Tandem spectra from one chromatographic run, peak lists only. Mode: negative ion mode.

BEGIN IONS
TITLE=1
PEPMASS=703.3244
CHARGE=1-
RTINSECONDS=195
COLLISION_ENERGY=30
112.9854 999
113.9885 63
507.3259 41
END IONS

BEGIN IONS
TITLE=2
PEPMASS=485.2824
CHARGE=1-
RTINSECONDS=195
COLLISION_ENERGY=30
485.2822 999
173.4832 20
173.4924 18
END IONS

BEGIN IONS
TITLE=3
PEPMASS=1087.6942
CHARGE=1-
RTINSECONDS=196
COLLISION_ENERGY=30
281.2483 999
506.3246 466
END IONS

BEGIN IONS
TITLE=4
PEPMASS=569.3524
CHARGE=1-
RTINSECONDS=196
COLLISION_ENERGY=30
282.2517 999
283.2548 561
284.2574 450
281.2484 412
509.3331 134
END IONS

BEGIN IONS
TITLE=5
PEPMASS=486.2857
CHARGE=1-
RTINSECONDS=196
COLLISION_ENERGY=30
486.2856 999
137.8511 9
109.9211 9
392.2602 9
114.9668 9
361.7173 8
82.8720 7
END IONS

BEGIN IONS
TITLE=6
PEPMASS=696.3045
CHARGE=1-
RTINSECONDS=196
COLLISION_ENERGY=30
174.9558 999
146.9609 449
END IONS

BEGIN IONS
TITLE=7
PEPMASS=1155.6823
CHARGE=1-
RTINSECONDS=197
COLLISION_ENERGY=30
112.9854 999
281.2485 353
148.8305 301
148.8409 214
506.3243 162
148.8506 120
148.8199 112
148.8597 77
148.8103 76
476.0985 66
END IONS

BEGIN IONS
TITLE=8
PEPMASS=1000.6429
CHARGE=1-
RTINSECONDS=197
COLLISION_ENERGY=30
281.2483 999
282.2517 544
478.2930 123
479.2967 116
END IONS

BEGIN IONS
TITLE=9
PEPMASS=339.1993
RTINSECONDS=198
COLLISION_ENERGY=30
339.1994 999
295.2643 47
277.2535 26
300.2733 25
202.8413 23
126.8834 23
183.0117 21
293.0024 19
END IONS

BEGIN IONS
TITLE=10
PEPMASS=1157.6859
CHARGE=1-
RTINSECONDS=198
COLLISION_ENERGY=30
148.8289 999
148.8377 831
112.9855 819
148.8215 634
148.8452 632
148.8529 496
148.8143 448
148.8067 278
227.0926 267
148.8605 261
END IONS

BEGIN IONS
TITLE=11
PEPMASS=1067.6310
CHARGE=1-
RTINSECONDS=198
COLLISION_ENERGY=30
281.2483 999
478.2935 519
END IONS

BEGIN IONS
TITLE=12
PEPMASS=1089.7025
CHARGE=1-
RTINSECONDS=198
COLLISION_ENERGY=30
281.2483 999
282.2519 652
507.3282 335
506.3242 253
283.2550 194
508.3302 190
242.0792 44
END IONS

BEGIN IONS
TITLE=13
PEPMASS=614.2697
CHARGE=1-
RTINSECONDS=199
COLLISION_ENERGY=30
281.2484 999
478.2932 340
END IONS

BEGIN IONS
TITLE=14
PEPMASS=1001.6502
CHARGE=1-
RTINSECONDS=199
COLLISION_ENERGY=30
281.2484 999
282.2518 774
283.2549 286
479.2971 153
478.2926 117
480.3004 77
END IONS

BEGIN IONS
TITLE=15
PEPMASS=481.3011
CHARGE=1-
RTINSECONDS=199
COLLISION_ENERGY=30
282.2517 999
284.2575 720
283.2548 537
281.2483 252
END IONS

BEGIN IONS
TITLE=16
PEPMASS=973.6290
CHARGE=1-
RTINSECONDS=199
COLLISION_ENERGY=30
281.2482 999
255.2328 387
452.2772 240
478.2929 195
END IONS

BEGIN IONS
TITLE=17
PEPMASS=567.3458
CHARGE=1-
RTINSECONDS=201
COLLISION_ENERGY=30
282.2517 999
281.2490 536
507.3284 129
END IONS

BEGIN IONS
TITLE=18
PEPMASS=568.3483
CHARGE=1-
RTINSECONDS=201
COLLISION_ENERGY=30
283.2547 999
282.2518 947
281.2485 864
508.3309 209
END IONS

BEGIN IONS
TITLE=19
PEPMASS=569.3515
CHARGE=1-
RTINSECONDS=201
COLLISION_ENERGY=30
282.2518 999
283.2548 543
284.2575 440
281.2484 405
509.3335 164
END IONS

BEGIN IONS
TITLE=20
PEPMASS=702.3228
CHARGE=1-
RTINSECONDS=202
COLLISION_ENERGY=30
112.9854 999
281.2481 50
END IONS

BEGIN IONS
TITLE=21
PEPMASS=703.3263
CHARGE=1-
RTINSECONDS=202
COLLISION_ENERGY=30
112.9854 999
303.1210 62
405.2200 61
682.0154 57
113.9886 54
428.2576 52
307.1935 49
END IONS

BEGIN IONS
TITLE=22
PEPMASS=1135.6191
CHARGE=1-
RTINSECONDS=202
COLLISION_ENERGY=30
281.2483 999
478.2935 806
531.2406 69
568.2156 64
408.2514 61
516.1145 53
286.9984 51
366.9889 51
125.0873 51
164.7936 51
END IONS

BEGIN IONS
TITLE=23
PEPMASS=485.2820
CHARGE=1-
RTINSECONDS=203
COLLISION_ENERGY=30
485.2822 999
173.4900 16
END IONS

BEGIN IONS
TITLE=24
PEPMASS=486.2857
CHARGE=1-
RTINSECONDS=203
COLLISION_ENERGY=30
486.2854 999
281.3201 13
287.0754 11
273.8932 10
212.0551 9
271.3375 9
END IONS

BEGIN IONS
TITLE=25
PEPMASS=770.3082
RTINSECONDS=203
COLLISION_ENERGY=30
112.9854 999
180.9732 76
667.4470 54
92.0191 50
189.8472 50
88.0251 49
111.0030 49
134.1145 49
109.8771 46
END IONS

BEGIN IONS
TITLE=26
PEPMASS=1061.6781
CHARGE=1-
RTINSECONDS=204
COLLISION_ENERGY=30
281.2485 999
255.2329 567
480.3085 505
506.3259 448
414.0302 88
432.3835 85
215.8491 80
84.9311 79
620.2708 74
562.0026 74
END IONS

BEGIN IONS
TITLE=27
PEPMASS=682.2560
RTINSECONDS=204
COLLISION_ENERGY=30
281.2484 999
478.2933 474
112.9852 56
END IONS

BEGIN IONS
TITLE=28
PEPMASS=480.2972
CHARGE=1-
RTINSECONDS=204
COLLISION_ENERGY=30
283.2547 999
281.2484 551
282.2518 542
END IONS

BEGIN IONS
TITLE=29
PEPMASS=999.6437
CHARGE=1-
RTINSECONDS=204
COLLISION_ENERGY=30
281.2483 999
478.2935 166
END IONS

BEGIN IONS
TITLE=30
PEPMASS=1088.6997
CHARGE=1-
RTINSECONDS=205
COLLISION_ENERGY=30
281.2484 999
282.2518 417
506.3247 338
507.3277 306
242.0794 49
END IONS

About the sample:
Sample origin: Helicoverpa armigera
Instrument: Thermo Fusion Tribrid Orbitrap
Study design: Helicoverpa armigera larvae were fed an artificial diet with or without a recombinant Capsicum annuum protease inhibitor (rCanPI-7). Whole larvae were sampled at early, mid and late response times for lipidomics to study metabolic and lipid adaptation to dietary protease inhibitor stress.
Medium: artificial diet
Time: early response (0.5-6 h)
Treatment: artificial diet (control)
Material: whole larvae
Method: negative mode
Project: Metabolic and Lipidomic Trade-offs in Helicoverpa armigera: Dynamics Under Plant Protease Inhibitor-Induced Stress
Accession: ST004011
